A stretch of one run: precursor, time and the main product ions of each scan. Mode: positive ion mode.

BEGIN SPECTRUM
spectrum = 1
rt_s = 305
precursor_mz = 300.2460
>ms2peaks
145.0529/21
158.0626/29
159.0705/947
160.0753/164
168.0850/70
172.0786/664
173.0847/159
184.0779/512
185.0850/368
186.0929/142
198.0946/50
242.1587/22
298.2210/1000
END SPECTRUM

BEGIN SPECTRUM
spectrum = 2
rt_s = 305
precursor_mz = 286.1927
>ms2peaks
146.0611/137
147.0714/96
162.0652/30
171.0168/28
174.0563/85
175.0649/641
176.0699/113
184.0756/31
186.0562/1000
187.0613/114
188.0713/145
189.0810/61
200.0699/43
201.0804/48
202.0935/64
204.0977/28
230.1197/40
259.1988/32
END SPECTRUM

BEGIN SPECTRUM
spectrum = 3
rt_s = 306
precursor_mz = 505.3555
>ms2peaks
81.0711/28
93.0800/22
96.0924/22
97.0569/21
107.0862/46
111.1142/63
135.1190/410
136.1169/24
153.1303/1000
154.1327/155
161.1237/25
171.1399/472
172.1438/43
189.1478/29
283.1666/23
423.5057/24
499.6619/25
END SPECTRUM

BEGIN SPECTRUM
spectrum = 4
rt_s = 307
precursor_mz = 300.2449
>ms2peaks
146.0643/245
159.0697/872
160.0719/327
166.0720/79
168.0822/77
172.0779/940
173.0790/104
184.0759/552
185.0826/291
187.0583/97
189.0775/75
200.1062/73
202.0810/64
214.1368/110
260.0818/68
268.0049/66
285.2078/75
298.2169/1000
END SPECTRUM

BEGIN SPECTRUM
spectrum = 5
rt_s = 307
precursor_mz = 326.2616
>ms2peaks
159.0705/329
160.0768/119
169.0836/37
172.0763/691
173.0855/231
174.0867/38
182.0937/44
183.0704/92
184.0761/296
185.0854/336
186.0916/118
190.0340/41
196.0698/57
198.0928/271
199.0977/122
200.1028/59
256.1699/78
324.2346/1000
END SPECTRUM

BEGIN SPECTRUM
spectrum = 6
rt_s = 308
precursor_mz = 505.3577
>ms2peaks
69.0724/29
83.0885/32
97.0662/51
107.0904/54
109.1032/25
111.1179/125
125.1354/30
135.1181/363
136.1170/48
148.0662/24
153.1291/1000
154.1320/83
171.1395/545
172.1430/48
181.1603/24
189.1476/37
347.8765/27
503.3621/32
END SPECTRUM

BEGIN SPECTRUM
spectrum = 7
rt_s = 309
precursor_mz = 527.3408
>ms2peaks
153.1269/47
169.0502/145
178.0172/50
187.0636/137
211.1332/671
212.1335/293
229.1481/61
245.0326/52
274.1759/49
275.0843/46
287.1206/46
301.1075/52
357.1919/945
358.1898/131
381.2624/1000
382.2713/258
383.2750/134
426.2255/47
END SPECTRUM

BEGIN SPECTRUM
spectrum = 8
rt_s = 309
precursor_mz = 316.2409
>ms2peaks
146.0603/176
147.0720/117
158.0645/142
159.0705/994
160.0722/168
162.0577/387
172.0780/300
173.0831/168
175.0656/450
176.0670/110
186.0943/331
188.0733/180
189.0799/155
190.0782/99
201.0768/101
245.1129/107
298.2173/123
314.2172/1000
END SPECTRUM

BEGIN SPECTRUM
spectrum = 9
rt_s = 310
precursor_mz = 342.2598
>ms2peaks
158.0641/258
159.0721/1000
160.0752/450
162.0556/254
172.0786/828
175.0668/234
176.0667/340
184.0755/258
186.0593/397
188.0799/421
196.0813/239
210.0953/483
214.0960/369
230.1198/349
238.1130/234
256.1327/244
324.2346/254
340.2284/579
END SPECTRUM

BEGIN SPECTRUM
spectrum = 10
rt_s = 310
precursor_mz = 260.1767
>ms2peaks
147.0710/247
158.0641/159
160.0737/165
175.0652/1000
176.0660/198
184.1237/181
186.0488/154
187.0935/209
188.0737/269
258.1563/126
END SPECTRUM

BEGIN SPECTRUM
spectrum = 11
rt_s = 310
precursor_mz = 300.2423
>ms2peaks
158.0560/177
159.0698/601
172.0795/288
173.0854/283
174.0511/162
175.0617/283
176.0667/121
184.0754/283
184.9029/157
185.0891/172
186.0574/555
188.0712/232
200.0777/232
212.1153/141
245.1113/121
254.2560/116
298.2198/1000
298.3488/278
END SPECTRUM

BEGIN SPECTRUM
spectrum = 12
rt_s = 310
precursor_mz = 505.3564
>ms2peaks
93.0738/29
95.0881/57
97.0662/34
107.0908/49
109.1033/21
111.1121/39
115.0803/21
135.1198/241
136.1290/22
153.1303/1000
154.1307/105
155.1372/47
171.1397/469
172.1447/64
327.8564/25
END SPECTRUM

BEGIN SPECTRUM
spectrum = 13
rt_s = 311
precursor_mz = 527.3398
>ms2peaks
161.1319/46
169.0341/38
180.0042/33
187.0636/78
201.0135/38
211.1320/475
212.1351/83
213.1377/39
271.2182/35
281.1324/34
357.1860/720
358.2023/41
381.2643/1000
382.2705/77
392.1679/35
461.5502/35
481.2838/41
511.3126/44
END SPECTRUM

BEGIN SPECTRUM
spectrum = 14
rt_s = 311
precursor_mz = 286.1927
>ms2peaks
146.0568/254
147.0676/72
174.0593/121
175.0661/810
176.0666/121
186.0561/1000
187.0546/219
188.0721/553
189.0778/125
190.0843/82
200.0710/89
201.0782/111
202.0852/94
203.0882/58
210.9658/63
214.0824/62
247.1478/62
274.1442/58
END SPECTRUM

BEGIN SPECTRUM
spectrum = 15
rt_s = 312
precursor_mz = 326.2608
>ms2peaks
127.0460/31
158.0560/44
159.0691/328
160.0781/94
168.0824/52
172.0786/781
173.0831/80
175.0680/68
184.0778/224
185.0835/148
186.0894/80
187.0972/32
198.0936/274
199.0976/77
200.1091/36
225.1147/49
226.1246/32
324.2359/1000
END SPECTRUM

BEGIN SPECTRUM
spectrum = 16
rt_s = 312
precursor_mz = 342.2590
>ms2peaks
147.0676/190
158.0560/196
159.0711/659
162.0604/296
172.0771/637
175.0600/447
177.0830/274
184.0774/229
185.0806/363
186.0621/369
196.0739/235
198.0952/240
200.1039/212
214.0879/263
240.1471/201
243.1195/235
324.2327/235
340.2299/1000
END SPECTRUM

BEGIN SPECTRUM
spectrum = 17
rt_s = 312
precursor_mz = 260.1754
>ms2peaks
98.0579/79
146.0608/141
147.0693/199
148.0742/99
175.0643/1000
176.0727/71
186.0586/105
188.0770/81
189.0778/52
200.1108/94
237.9790/126
258.1532/162
END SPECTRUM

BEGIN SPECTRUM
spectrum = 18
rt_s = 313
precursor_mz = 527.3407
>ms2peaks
147.0674/54
169.0478/117
187.0595/226
191.1516/42
211.1320/868
212.1458/53
229.1379/42
263.0403/69
287.1277/44
313.1218/55
345.1120/47
357.1922/536
358.1966/156
381.2631/1000
382.2633/187
412.2221/49
415.1780/40
505.1332/41
END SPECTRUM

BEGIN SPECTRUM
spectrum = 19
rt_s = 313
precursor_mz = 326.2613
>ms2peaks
159.0710/230
160.0744/104
168.0836/55
172.0775/645
173.0836/193
174.0869/44
182.0973/27
183.0688/101
184.0760/310
185.0835/135
186.0931/119
187.0897/32
198.0937/442
199.1004/56
200.1062/39
212.1080/34
224.1097/27
324.2357/1000
END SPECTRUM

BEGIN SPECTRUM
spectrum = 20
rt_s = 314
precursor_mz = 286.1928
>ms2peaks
104.0542/43
118.0721/50
131.0862/51
133.0461/50
146.0665/88
147.0717/114
160.0816/48
175.0671/527
176.0664/55
184.0716/48
186.0560/1000
187.0608/92
188.0742/226
189.0745/53
200.0758/50
201.0765/81
212.0686/41
229.1343/53
END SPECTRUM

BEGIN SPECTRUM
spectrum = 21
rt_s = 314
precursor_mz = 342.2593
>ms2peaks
133.0492/234
145.0619/142
157.0238/151
158.0664/276
159.0702/594
160.0759/431
162.0580/238
168.0798/142
172.0768/460
174.0593/159
184.0758/226
185.0809/205
188.0710/167
196.0737/377
198.0914/544
214.0908/343
324.2306/163
340.2324/1000
END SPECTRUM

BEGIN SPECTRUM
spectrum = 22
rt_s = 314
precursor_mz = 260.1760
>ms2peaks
132.0912/163
146.0643/270
147.0665/483
157.1277/146
175.0647/1000
176.0740/331
178.2041/118
186.0749/152
187.0497/180
188.0664/152
258.1487/258
END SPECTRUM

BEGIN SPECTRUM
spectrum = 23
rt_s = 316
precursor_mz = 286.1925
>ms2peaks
146.0641/69
147.0652/104
157.0559/79
161.0428/107
174.0549/181
175.0638/869
176.0702/142
184.0717/110
186.0550/1000
187.0554/214
188.0735/477
200.0746/175
201.0857/195
202.0822/126
214.0985/96
264.0753/101
269.1227/90
284.1971/74
END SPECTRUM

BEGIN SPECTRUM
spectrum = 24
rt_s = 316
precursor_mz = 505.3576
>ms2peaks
81.0734/53
93.0759/22
97.0678/64
107.0880/33
109.1030/38
111.1161/41
135.1186/237
136.1222/31
153.1294/1000
154.1318/103
171.1395/541
172.1428/57
END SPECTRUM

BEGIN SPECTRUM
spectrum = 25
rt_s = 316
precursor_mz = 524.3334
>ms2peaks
71.0516/87
85.0285/219
129.0552/107
140.9792/97
153.1301/219
169.0506/94
171.1427/271
187.0585/186
209.0813/97
211.1330/906
221.1016/117
231.0488/94
245.1152/143
263.0405/105
305.1390/184
357.1915/635
381.2623/1000
391.1586/112
END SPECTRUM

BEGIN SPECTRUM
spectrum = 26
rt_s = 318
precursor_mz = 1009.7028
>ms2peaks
111.0463/36
129.0574/32
135.1195/64
147.0661/42
153.1293/629
154.1324/74
163.0626/35
171.1395/1000
172.1422/105
189.1494/382
199.1659/38
239.0935/73
257.1062/65
275.1133/51
293.1243/136
341.2711/144
359.2808/176
360.2836/42
END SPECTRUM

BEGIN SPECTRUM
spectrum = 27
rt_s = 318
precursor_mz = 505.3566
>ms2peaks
81.0744/25
83.0895/39
93.0727/35
95.0878/42
97.0711/37
101.0611/21
107.0884/45
109.1050/50
111.1132/42
115.0786/39
135.1187/261
136.1220/30
153.1295/1000
154.1321/70
171.1392/449
172.1405/42
189.1525/24
END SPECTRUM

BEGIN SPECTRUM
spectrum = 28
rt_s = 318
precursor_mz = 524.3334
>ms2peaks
83.0885/106
85.0284/209
135.1207/151
153.1302/507
164.0982/99
169.0503/106
171.1392/182
172.1305/99
187.0457/134
203.0243/116
211.1313/842
212.1242/106
241.0859/116
263.1125/130
281.7414/120
301.1290/116
357.1844/928
381.2636/1000
END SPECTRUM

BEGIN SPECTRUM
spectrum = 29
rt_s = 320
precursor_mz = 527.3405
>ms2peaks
179.1409/60
183.1039/56
184.0971/77
187.0579/53
193.1213/75
209.0807/97
211.1302/679
212.1331/53
244.1633/82
244.8510/58
258.1420/70
271.1962/56
355.1653/53
357.1908/485
363.2591/128
381.2646/1000
382.2621/143
525.2811/65
END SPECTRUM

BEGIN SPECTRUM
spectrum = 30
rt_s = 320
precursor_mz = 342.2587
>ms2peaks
77.0388/194
91.0676/245
144.0451/245
158.0608/201
159.0666/683
160.0699/237
172.0779/1000
173.0804/252
175.0684/439
184.0792/302
186.0915/532
188.0705/806
199.0925/216
212.1053/216
214.0778/209
244.1334/223
324.2364/554
340.2767/295
END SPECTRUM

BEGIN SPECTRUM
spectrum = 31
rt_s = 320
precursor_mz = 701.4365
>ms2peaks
97.1006/85
148.0736/80
180.1490/99
187.0666/74
211.1273/151
239.1630/124
315.1079/678
333.1130/179
391.2834/83
397.1428/105
409.2964/1000
410.2990/179
503.2444/391
504.2547/110
555.3497/411
556.3554/187
571.3181/74
699.3779/74
END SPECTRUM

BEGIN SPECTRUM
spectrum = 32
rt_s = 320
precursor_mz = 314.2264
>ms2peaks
76.0519/214
104.0409/219
132.0363/208
147.0635/312
161.0261/208
170.0988/260
175.0654/1000
176.0675/277
184.0758/202
185.0149/208
186.0550/561
188.0722/786
199.0925/225
202.0907/260
203.0875/225
228.0929/202
272.1992/329
312.2213/497
END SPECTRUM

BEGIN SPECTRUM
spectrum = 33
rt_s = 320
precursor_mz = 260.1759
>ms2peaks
130.0663/101
147.0703/155
159.0667/106
161.0504/116
162.0712/130
172.0800/106
174.0505/111
175.0658/1000
176.0968/159
184.0798/121
188.0742/242
189.0683/193
198.0955/116
258.1551/338
END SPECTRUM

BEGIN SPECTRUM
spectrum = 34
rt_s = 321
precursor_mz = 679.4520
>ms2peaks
85.0327/102
111.0482/92
111.1200/80
135.1193/277
151.0747/91
153.0605/85
153.1301/836
163.1486/369
171.1385/719
172.1485/83
181.1600/1000
189.1498/160
199.1715/813
201.0789/74
239.0886/203
257.1052/125
275.1163/154
293.1274/97
END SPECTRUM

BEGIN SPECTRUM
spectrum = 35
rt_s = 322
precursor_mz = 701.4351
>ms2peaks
99.0445/64
185.0149/68
211.1354/133
213.0066/72
239.1619/74
315.1033/1000
316.1147/91
333.1177/133
357.1937/93
385.2173/76
409.2905/646
410.3102/109
430.3525/72
437.2025/97
503.2473/181
531.2615/93
555.3475/328
598.3214/62
END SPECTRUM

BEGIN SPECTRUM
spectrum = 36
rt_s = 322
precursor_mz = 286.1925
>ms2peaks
118.0649/73
146.0675/80
147.0695/83
158.0634/39
159.0667/67
162.0586/40
163.0789/41
174.0589/61
175.0625/425
176.0696/83
186.0566/1000
187.0546/124
188.0702/229
200.0714/60
202.0868/65
210.9928/47
259.1876/39
284.1722/67
END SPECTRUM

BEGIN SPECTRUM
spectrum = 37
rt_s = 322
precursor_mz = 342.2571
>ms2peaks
159.0704/1000
162.0614/269
172.0752/961
173.0828/490
175.0625/1000
176.0660/933
184.0711/337
186.0567/279
188.0680/337
190.0775/279
198.0865/298
212.1115/337
213.1120/442
224.1059/298
230.1189/269
244.1234/375
324.2333/394
340.1794/279
END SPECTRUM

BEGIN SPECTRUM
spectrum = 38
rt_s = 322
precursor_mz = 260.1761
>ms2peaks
103.0551/147
118.0649/138
130.0590/147
133.0562/133
146.0615/200
147.0670/267
147.1212/142
162.1929/89
172.9590/111
175.0639/1000
176.0702/364
186.0610/156
187.0579/111
188.0707/191
189.0858/258
207.1038/102
END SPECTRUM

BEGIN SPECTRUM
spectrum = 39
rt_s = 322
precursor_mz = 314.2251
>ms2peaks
107.0397/107
146.0658/399
158.0634/133
159.0709/142
173.0848/120
174.0555/197
175.0649/1000
176.0575/112
184.0797/112
186.0628/223
188.0730/571
189.0802/116
193.1213/129
216.1062/120
230.1963/120
240.1363/137
272.2048/223
312.2167/258
END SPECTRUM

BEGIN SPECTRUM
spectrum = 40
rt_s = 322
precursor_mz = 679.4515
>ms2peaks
83.0883/103
99.0460/89
111.0468/178
135.1164/213
147.0609/93
153.0570/225
153.1295/1000
163.1499/493
171.1391/682
172.1432/93
181.1593/870
182.1639/157
199.1711/719
200.1764/94
239.0922/160
257.1065/143
275.1113/96
293.1256/245
END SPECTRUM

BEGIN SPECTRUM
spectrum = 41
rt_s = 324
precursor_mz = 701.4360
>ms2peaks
85.0342/118
171.1365/97
181.1599/85
211.1342/246
263.0422/74
305.1320/77
315.1058/1000
316.1039/61
333.1120/230
357.1934/66
409.2958/777
410.1597/87
410.2921/245
425.2508/92
503.2375/171
531.2806/111
555.3524/193
556.3593/113
END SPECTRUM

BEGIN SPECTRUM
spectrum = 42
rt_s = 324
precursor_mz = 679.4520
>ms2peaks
135.1179/122
153.0596/83
153.1296/593
154.1325/71
163.1507/589
164.1528/67
171.1402/631
172.1468/55
181.1611/1000
182.1653/76
189.1511/67
199.1721/627
201.0782/56
217.1832/64
239.0923/192
257.1047/83
275.1171/58
293.1227/73
END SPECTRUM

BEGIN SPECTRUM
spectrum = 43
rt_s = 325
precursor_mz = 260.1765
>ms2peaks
118.0649/231
133.0710/402
148.0768/239
159.0587/188
175.0643/1000
177.0739/333
186.0595/462
187.0531/120
188.0755/359
201.0670/291
258.1523/179
END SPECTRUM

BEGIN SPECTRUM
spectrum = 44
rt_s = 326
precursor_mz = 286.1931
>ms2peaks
146.0603/180
147.0674/96
148.0740/74
158.0718/99
174.0562/160
175.0659/876
176.0664/134
184.0755/74
186.0583/1000
187.0593/251
188.0735/132
200.0718/122
201.0751/150
202.0991/69
215.0866/96
230.1194/157
272.7946/91
275.1790/76
END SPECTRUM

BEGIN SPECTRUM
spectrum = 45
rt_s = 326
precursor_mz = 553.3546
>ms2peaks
161.1397/91
169.0504/230
189.2440/73
211.1334/1000
212.1315/97
290.2460/88
299.1305/67
328.8145/76
357.1946/573
358.2008/121
359.1895/64
377.1419/67
399.0895/70
407.2779/576
408.2731/142
411.1744/58
514.3286/118
END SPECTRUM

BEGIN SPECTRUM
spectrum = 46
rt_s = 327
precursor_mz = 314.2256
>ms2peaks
121.0478/224
146.0643/348
172.0804/230
175.0645/1000
185.0413/155
186.0517/472
188.0717/478
189.0807/304
200.0708/149
201.0855/143
202.0719/168
203.0970/131
221.1041/193
270.7352/149
273.1948/236
296.3416/131
300.8417/193
312.2024/671
END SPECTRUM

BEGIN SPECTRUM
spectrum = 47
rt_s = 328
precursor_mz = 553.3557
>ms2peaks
137.1387/80
169.0478/121
170.0634/82
187.0588/146
193.1222/77
211.1303/681
223.0967/82
227.1001/115
227.2092/132
255.0801/74
263.1236/88
357.1875/830
359.2025/82
383.1952/214
407.2775/1000
408.2801/234
409.2885/253
505.4496/82
END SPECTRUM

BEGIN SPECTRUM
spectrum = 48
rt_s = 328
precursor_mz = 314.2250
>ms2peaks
146.0656/231
147.0755/254
172.0724/179
174.0597/433
175.0659/1000
186.0536/970
187.0588/328
188.0650/246
189.0759/746
200.0750/239
209.0816/194
212.0691/231
214.1254/269
260.0618/351
272.2061/201
296.3268/179
312.1909/478
312.6754/179
END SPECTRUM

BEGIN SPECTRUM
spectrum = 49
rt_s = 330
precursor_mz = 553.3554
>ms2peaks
177.1679/92
187.0544/161
211.1302/867
212.1425/218
215.9198/120
239.1640/187
253.1088/108
286.1887/92
287.1060/123
304.1680/92
313.0923/127
333.0706/111
357.1875/788
358.1876/323
383.2199/98
407.2788/1000
408.2779/161
409.2928/161
END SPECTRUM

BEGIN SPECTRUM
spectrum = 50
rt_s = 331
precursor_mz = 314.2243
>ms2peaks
132.0515/287
147.0677/175
161.0349/210
162.0529/384
174.0575/629
175.0647/636
184.0719/161
186.0540/1000
188.0748/433
198.0873/259
200.0819/203
201.0745/440
240.0978/175
244.1344/175
270.1906/217
296.3265/252
305.1248/168
312.2044/510
END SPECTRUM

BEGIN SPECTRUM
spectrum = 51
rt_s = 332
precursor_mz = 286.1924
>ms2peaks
93.0737/98
146.0695/101
147.0686/190
158.0638/134
162.0634/105
174.0533/186
174.9854/114
175.0624/716
176.0771/147
186.0571/1000
187.0605/154
188.0748/435
189.0800/199
200.0648/225
201.0854/144
214.0875/134
243.1787/101
284.3365/98
END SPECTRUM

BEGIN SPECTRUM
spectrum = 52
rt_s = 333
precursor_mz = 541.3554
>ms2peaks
120.9987/160
186.0310/160
187.0583/131
210.1053/155
211.1319/1000
225.1477/631
234.0520/131
258.1527/141
263.0402/112
285.1324/170
296.3369/117
343.1845/117
357.1936/631
371.2136/408
395.2842/495
396.2888/262
433.2408/180
480.2068/117
END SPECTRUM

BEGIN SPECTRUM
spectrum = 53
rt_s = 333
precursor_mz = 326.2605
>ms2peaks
115.9760/179
159.0716/697
160.0726/179
172.0768/821
173.0768/185
184.0746/617
185.0864/1000
188.0796/216
192.0426/160
193.0769/204
197.0566/235
201.1035/167
213.0443/179
215.0585/179
215.1240/185
227.0992/160
255.8231/185
287.1486/179
END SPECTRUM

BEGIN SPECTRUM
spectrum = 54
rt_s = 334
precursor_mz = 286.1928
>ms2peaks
132.0674/71
146.0590/155
147.0749/148
156.0825/81
162.0550/81
174.0624/200
175.0662/543
176.0694/126
184.0799/71
186.0575/1000
187.0676/148
188.0726/305
189.0751/105
190.0864/114
200.0782/117
214.0779/81
228.1123/69
284.3361/102
END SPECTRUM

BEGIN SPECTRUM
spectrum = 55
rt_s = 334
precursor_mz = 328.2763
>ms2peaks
134.0360/92
156.1781/107
159.0682/445
167.0506/101
172.0769/233
175.0611/141
182.9919/89
185.0806/242
186.0884/362
198.0956/144
203.0408/101
229.0807/101
242.1755/92
253.1112/163
261.0793/92
271.1261/199
289.1390/175
326.2453/1000
END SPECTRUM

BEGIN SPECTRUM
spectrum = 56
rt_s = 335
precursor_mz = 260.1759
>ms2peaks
146.0728/296
147.0749/342
161.0505/211
174.0506/165
175.0612/1000
176.0746/138
186.0482/165
188.0706/178
189.0684/388
210.0866/125
234.8129/138
258.1524/316
END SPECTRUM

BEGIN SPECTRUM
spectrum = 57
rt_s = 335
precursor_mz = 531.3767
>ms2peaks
81.0728/57
95.0855/86
107.0874/107
111.1179/63
123.0827/70
135.1179/353
137.1347/273
151.1521/57
153.1279/1000
154.1311/75
155.1434/57
161.1333/415
162.1376/79
171.1400/196
179.1460/200
180.1472/77
181.1574/75
197.1590/55
END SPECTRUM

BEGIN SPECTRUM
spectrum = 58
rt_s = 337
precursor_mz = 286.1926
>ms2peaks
131.0714/71
146.0583/155
170.0876/77
173.0513/68
174.0505/68
175.0648/1000
184.0840/90
186.0542/821
187.0564/220
188.0711/619
197.0831/65
199.0836/115
202.0987/74
255.1503/90
256.1592/74
284.2178/65
284.3253/80
END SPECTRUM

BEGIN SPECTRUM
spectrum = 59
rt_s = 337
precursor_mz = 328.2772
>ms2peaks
115.9827/92
159.0668/101
168.0240/67
169.0501/65
172.0768/244
176.0745/65
183.0005/65
184.0784/322
185.0837/391
189.0508/96
192.0423/65
199.1466/60
208.0590/58
229.0760/69
239.1202/74
245.1104/81
326.2495/1000
326.3797/110
END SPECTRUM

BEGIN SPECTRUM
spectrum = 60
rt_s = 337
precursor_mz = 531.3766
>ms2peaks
95.0826/305
97.0671/179
99.0827/90
121.1037/219
135.1161/585
137.1357/216
151.1476/216
153.1301/1000
155.1363/182
161.1349/580
163.1491/745
171.1401/742
172.1470/165
179.1460/300
180.1490/115
181.1591/583
189.1473/95
199.1702/182
END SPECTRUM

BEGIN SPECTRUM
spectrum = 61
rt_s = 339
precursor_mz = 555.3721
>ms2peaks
169.0426/146
185.0151/104
187.0602/158
211.1301/835
212.1364/155
237.1510/99
239.1646/120
268.1714/82
304.1115/82
313.0998/120
357.1884/605
383.2072/198
385.2164/346
386.2256/85
407.2754/224
409.3006/1000
410.2956/141
553.3342/287
END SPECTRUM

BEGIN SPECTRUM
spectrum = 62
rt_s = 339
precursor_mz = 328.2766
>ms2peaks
159.0652/346
168.0918/38
169.0916/44
172.0760/220
173.0801/38
183.0954/57
184.0837/112
184.9978/35
185.0810/128
186.0938/131
213.1278/46
214.1246/54
227.0931/40
228.1317/44
229.1050/51
245.1106/40
256.1389/37
326.2490/1000
END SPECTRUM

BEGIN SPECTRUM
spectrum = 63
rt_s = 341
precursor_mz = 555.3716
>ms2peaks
169.0468/165
211.1317/973
212.1302/172
239.1610/208
240.1666/74
263.0506/62
267.1603/80
294.1794/69
305.1243/74
335.1439/62
357.1934/698
358.1893/67
379.1624/123
385.2222/428
409.2961/1000
410.2955/266
435.2068/62
505.6060/65
END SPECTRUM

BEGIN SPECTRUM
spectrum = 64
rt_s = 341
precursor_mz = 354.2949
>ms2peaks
120.0541/337
154.8985/235
159.0701/571
172.0776/1000
185.0847/214
186.0906/255
198.0870/276
215.0306/194
225.1191/245
228.1416/378
352.2816/510
END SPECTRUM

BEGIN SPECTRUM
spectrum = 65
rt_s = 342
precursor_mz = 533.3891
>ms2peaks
81.0734/56
83.0862/93
95.0841/88
97.0713/98
107.0861/151
111.1178/112
121.1040/109
125.0950/59
135.1207/226
137.1338/65
153.1291/1000
154.1424/113
157.1596/61
163.1470/616
171.1377/302
181.1625/618
182.1619/86
199.1712/627
END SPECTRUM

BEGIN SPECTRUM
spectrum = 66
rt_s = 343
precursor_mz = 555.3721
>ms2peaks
154.1300/56
169.0504/112
187.0496/78
211.1316/655
212.1336/119
235.0477/84
239.1648/142
245.0310/56
357.1899/1000
358.1942/107
359.1861/84
367.3531/58
385.2175/271
386.2346/86
409.2949/888
410.2954/223
543.2293/87
553.3330/76
END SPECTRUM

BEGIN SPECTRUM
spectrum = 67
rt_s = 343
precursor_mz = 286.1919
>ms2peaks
119.0715/99
129.0726/112
130.0738/75
132.0512/75
146.0577/242
147.0674/96
159.0670/244
167.0014/83
168.0739/68
174.0569/192
175.0652/665
176.0730/81
184.0795/101
186.0553/1000
188.0725/410
200.0802/135
202.0755/88
273.1422/73
END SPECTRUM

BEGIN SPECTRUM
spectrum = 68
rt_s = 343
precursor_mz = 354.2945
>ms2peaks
159.0715/88
160.0735/134
171.0535/113
172.0775/1000
174.0761/103
185.0933/149
186.0940/330
197.0656/149
198.0869/98
200.1105/124
270.1853/129
284.1968/191
313.2207/165
END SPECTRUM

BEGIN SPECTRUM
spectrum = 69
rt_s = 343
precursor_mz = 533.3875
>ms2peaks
81.0734/53
83.0883/100
95.0859/76
97.0686/50
107.0861/147
111.0830/87
129.0943/43
135.1172/269
136.1213/49
153.1292/666
154.1309/116
163.1500/586
164.1493/180
171.1393/621
181.1597/1000
199.1704/280
200.1754/70
243.1191/50
END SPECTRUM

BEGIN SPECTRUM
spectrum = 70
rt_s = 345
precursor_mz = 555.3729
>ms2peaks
95.0763/68
169.0499/135
187.0609/226
211.1326/1000
212.1275/118
229.1336/76
239.1639/277
240.1697/224
260.1632/70
304.0666/93
357.1882/598
358.1915/125
385.2211/281
386.2199/150
409.2918/786
410.2912/256
413.2309/85
451.3124/78
END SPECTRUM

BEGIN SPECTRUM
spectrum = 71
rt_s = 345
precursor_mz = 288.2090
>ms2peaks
92.0617/60
146.0574/99
147.0722/210
158.0553/54
159.0666/80
172.0799/56
174.0548/82
175.0638/574
176.0677/168
185.0855/73
186.0554/600
187.0611/74
188.0741/177
189.0806/97
200.0739/153
202.0894/97
214.0870/142
286.1814/1000
END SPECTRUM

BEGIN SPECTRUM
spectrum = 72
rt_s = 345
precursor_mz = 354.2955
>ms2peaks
97.0691/257
146.0562/228
159.0700/619
172.0761/1000
173.0817/324
185.0967/200
198.0954/286
199.0834/324
200.1099/409
213.1554/200
214.1336/276
215.1203/257
226.1237/248
264.7687/343
335.3062/219
352.2597/657
END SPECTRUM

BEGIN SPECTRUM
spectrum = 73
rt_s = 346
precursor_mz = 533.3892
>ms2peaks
95.0864/62
97.1033/105
109.1002/71
111.0857/71
123.1179/65
135.1169/317
148.9201/46
149.1302/44
153.1291/1000
163.1498/610
164.1509/72
171.1399/335
172.1422/49
181.1619/447
182.1628/117
199.1698/340
200.1749/90
287.1802/44
END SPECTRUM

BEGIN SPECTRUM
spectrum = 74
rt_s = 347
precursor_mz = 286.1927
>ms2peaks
146.0601/284
147.0710/83
156.0910/83
159.0666/89
172.0882/104
174.0551/102
175.0652/857
176.0659/161
184.0725/169
186.0572/1000
187.0653/154
188.0737/161
189.0769/240
199.0923/86
200.1460/89
202.0853/86
214.0869/83
281.2059/94
END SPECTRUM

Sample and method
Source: Pseudomonas aeruginosa
Instrument: microTOF LC
Sample: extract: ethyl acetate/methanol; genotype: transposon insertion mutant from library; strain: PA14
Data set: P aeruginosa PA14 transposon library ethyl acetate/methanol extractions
